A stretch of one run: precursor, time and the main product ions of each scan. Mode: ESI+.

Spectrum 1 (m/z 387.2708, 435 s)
Vs (over 60%): 387.2721
M (5 to 25%): 269.2541 254.2453

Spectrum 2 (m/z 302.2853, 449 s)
Vs (over 60%): 212.2366
M (5 to 25%): 213.2390 91.0541

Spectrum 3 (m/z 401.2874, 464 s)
Vs (over 60%): 401.2864 296.2941
S (25 to 60%): 297.2964
W (up to 5%): 298.2997

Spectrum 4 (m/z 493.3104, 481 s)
Vs (over 60%): 493.3108
M (5 to 25%): 420.1687 401.1663 383.1540 365.1431
W (up to 5%): 419.1758 402.1592

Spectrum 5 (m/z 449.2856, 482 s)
Vs (over 60%): 449.2861
M (5 to 25%): 437.1803 419.1726 401.1618 127.0342

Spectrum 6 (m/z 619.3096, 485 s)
Vs (over 60%): 619.3109
M (5 to 25%): 499.3539

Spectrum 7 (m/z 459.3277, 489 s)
Vs (over 60%): 459.3272
M (5 to 25%): 354.3346

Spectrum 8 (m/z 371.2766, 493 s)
Vs (over 60%): 371.2767
S (25 to 60%): 310.3100
M (5 to 25%): 311.3109
W (up to 5%): 355.3377 354.3333

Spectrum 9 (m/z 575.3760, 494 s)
Vs (over 60%): 575.3768
M (5 to 25%): 573.3902

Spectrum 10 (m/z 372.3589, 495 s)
Vs (over 60%): 310.3091
S (25 to 60%): 311.3111 283.2625
M (5 to 25%): 355.3374 354.3346 284.2662
W (up to 5%): 312.3132

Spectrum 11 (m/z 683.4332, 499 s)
Vs (over 60%): 683.4343
W (up to 5%): 597.3402

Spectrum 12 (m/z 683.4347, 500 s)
Vs (over 60%): 683.4343

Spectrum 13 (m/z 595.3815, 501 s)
Vs (over 60%): 595.3809
W (up to 5%): 509.2712

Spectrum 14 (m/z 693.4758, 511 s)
Vs (over 60%): 693.4762

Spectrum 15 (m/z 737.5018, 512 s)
Vs (over 60%): 737.5026

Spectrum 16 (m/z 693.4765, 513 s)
Vs (over 60%): 693.4759
W (up to 5%): 133.0862

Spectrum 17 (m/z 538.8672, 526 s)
Vs (over 60%): 340.3187 177.1086 133.0865
S (25 to 60%): 333.1870 166.0884 144.0760 123.1186

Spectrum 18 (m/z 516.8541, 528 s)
Vs (over 60%): 289.1579 177.1112 133.0845
S (25 to 60%): 429.2740 377.2169 333.1863 221.1341 166.0853 144.0766

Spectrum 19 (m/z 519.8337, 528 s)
Vs (over 60%): 519.8307 517.3716
M (5 to 25%): 518.3134 289.1589 178.9839 144.0753 133.0869

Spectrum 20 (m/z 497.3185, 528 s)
Vs (over 60%): 497.3189
M (5 to 25%): 494.8166 377.2143 177.1110 133.0859
W (up to 5%): 494.2997 399.2625 333.1908 144.0749

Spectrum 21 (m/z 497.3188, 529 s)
Vs (over 60%): 497.3182
M (5 to 25%): 481.2615 177.1124 144.0768 133.0852
W (up to 5%): 495.3098 494.8000 494.3024 437.2365 399.2783 377.2101 333.1861 289.1626 259.0794 166.0900

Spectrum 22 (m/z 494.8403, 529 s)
Vs (over 60%): 333.1868 177.1118 133.0840
S (25 to 60%): 481.2625 427.2050 377.2174 289.1566 221.1384 144.0750

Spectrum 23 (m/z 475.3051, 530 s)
Vs (over 60%): 475.3037
S (25 to 60%): 473.3416
M (5 to 25%): 472.7972 333.1920 289.1547 177.1100 144.0753 133.0849
W (up to 5%): 134.0864

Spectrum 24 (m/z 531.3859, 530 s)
Vs (over 60%): 531.3853
W (up to 5%): 494.3035

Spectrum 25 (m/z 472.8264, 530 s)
Vs (over 60%): 377.2136 133.0852
S (25 to 60%): 443.3022 437.2343 333.1861 289.1603 249.1171 177.1108 166.0864 144.0743

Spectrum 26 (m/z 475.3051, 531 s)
Vs (over 60%): 475.3052
M (5 to 25%): 473.3414 472.2946 377.2087 289.1596 177.1109 133.0860
W (up to 5%): 472.7986 419.2217 282.2806 188.0987 144.0749

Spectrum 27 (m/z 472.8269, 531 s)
Vs (over 60%): 333.1867 144.0757 133.0867
S (25 to 60%): 463.2573 437.2441 419.2294 413.2892 377.2115 289.1609 177.1103 166.0874

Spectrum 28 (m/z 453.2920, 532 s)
Vs (over 60%): 453.2911
M (5 to 25%): 450.7800 289.1592 184.0430 144.0748 133.0855
W (up to 5%): 450.2773

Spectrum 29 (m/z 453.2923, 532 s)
Vs (over 60%): 453.2929
M (5 to 25%): 450.7820 289.1666 277.0920 221.1360 177.1105 144.0733 133.0839

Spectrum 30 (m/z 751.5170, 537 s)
Vs (over 60%): 751.5162

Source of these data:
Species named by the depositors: Homo sapiens
MS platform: maXis
Material: child mattress dust
Health: no asthma
Dataset: Mattress Dust
